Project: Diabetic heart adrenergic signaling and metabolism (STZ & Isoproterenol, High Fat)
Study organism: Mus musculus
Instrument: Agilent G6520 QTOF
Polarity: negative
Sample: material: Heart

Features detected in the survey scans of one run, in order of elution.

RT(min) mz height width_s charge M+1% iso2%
21.25 138.940 9.6e2 50 - - -
21.25 364.238 7.9e2 45 - - -
21.25 211.078 7.9e2 14 - - -
21.27 235.924 1.0e3 48 - - -
21.27 476.334 9.2e2 14 - - -
21.27 475.295 7.6e2 10 - - -
21.27 491.267 7.6e2 11 - - -
21.27 635.358 7.3e2 52 - - -
21.29 442.869 1.1e3 72 - - -
21.29 477.269 1.0e3 58 - - -
21.29 211.930 7.0e2 19 - - -
21.30 488.286 1.0e3 25 - - -
21.30 515.281 7.4e2 12 - - -
21.32 416.269 9.4e2 71 - - -
21.32 444.245 8.1e2 17 - - -
21.35 938.991 8.9e2 70 - - -
21.35 476.326 8.0e2 7 - - -
21.35 173.078 8.0e2 96 - - -
21.35 490.296 7.0e2 17 - - -
21.37 141.017 7.9e2 34 - - -
21.37 318.149 7.2e2 16 - - -
21.39 290.908 1.2e3 31 - - -
21.39 474.843 1.2e3 46 - - -
21.39 450.308 7.5e2 9 - - -
21.39 278.155 7.0e2 23 - - -
21.40 176.047 1.4e3 83 - - -
21.42 189.043 7.4e2 10 - - -
21.42 255.233 6.9e2 32 - - -
21.44 398.861 8.5e2 26 - - -
21.45 294.889 1.5e3 33 - - -
21.45 503.277 1.4e3 82 - - -
21.47 397.866 1.1e3 69 - - -
21.47 504.300 7.6e2 42 - - -
21.47 273.882 7.0e2 10 - - -
21.50 260.920 1.2e3 63 - - -
21.50 177.042 1.1e3 23 - - -
21.50 439.875 6.8e2 56 - - -
21.52 501.271 7.5e2 12 - - -
21.54 273.885 8.9e2 25 - - -
21.55 435.280 1.1e3 12 - - -
21.55 215.914 7.7e2 30 - - -
21.55 313.907 7.7e2 21 - - -
21.57 195.911 9.9e2 29 - - -
21.59 365.891 1.1e3 42 - - -
21.60 491.267 8.8e2 18 - - -
21.62 435.283 1.3e3 68 - - -
21.62 476.333 9.6e2 43 - - -
21.62 488.286 9.2e2 69 - - -
21.62 350.860 8.5e2 21 - - -
21.64 283.265 8.2e2 13 - - -
21.65 325.019 1.4e3 15 - - -
21.65 442.870 9.9e2 21 - - -
21.65 959.975 8.4e2 48 - - -
21.67 352.861 1.3e3 17 - - -
21.69 473.278 1.0e3 55 - - -
21.69 418.236 7.3e2 21 - - -
21.69 470.255 6.9e2 14 - - -
21.70 247.047 1.3e3 25 - - -
21.73 450.311 7.2e2 19 - - -
21.75 395.870 8.5e2 41 - - -
21.75 208.072 7.0e2 15 - - -
21.77 255.234 8.6e2 23 - - -
21.77 501.265 6.9e2 16 - - -
21.78 501.270 9.3e2 8 - - -
21.80 260.923 1.1e3 9 - - -
21.80 235.923 7.7e2 13 - - -
21.85 398.865 8.4e2 28 - - -
21.85 141.017 8.3e2 17 - - -
21.85 138.942 7.7e2 7 - - -
21.85 802.036 7.6e2 7 - - -
21.85 176.928 7.6e2 12 - - -
21.87 642.004 1.3e3 10 - - -
21.87 663.985 9.5e2 10 - - -
21.88 380.993 1.5e3 13 - - -
21.88 179.030 1.1e3 12 - - -
21.88 449.956 1.1e3 8 - - -
21.88 152.047 9.1e2 6 - - -
21.88 455.973 7.2e2 11 - - -
21.90 309.508 1.5e3 9 - - -
21.90 425.096 1.3e3 8 - - -
21.90 199.041 1.0e3 9 - - -
21.90 85.031 9.4e2 11 - - -
21.90 528.923 9.4e2 12 - - -
21.90 87.010 8.8e2 9 - - -
21.90 578.818 8.4e2 64 - - -
21.90 416.106 7.9e2 9 - - -
21.90 450.310 7.6e2 73 - - -
21.90 780.020 7.5e2 11 - - -
21.90 515.282 7.2e2 46 - - -
21.92 196.037 1.5e3 9 - - -
21.92 528.929 1.1e3 9 - - -
21.92 418.238 7.2e2 7 - - -
21.93 147.030 1.4e3 13 - - -
21.93 302.013 8.7e2 11 - - -
21.95 501.264 7.4e2 25 - - -
21.97 456.833 7.7e2 8 - - -
21.97 432.265 7.3e2 44 - - -
22.02 462.272 1.1e3 22 - - -
22.02 177.038 7.0e2 9 - - -
22.03 184.986 1.3e3 9 - - -
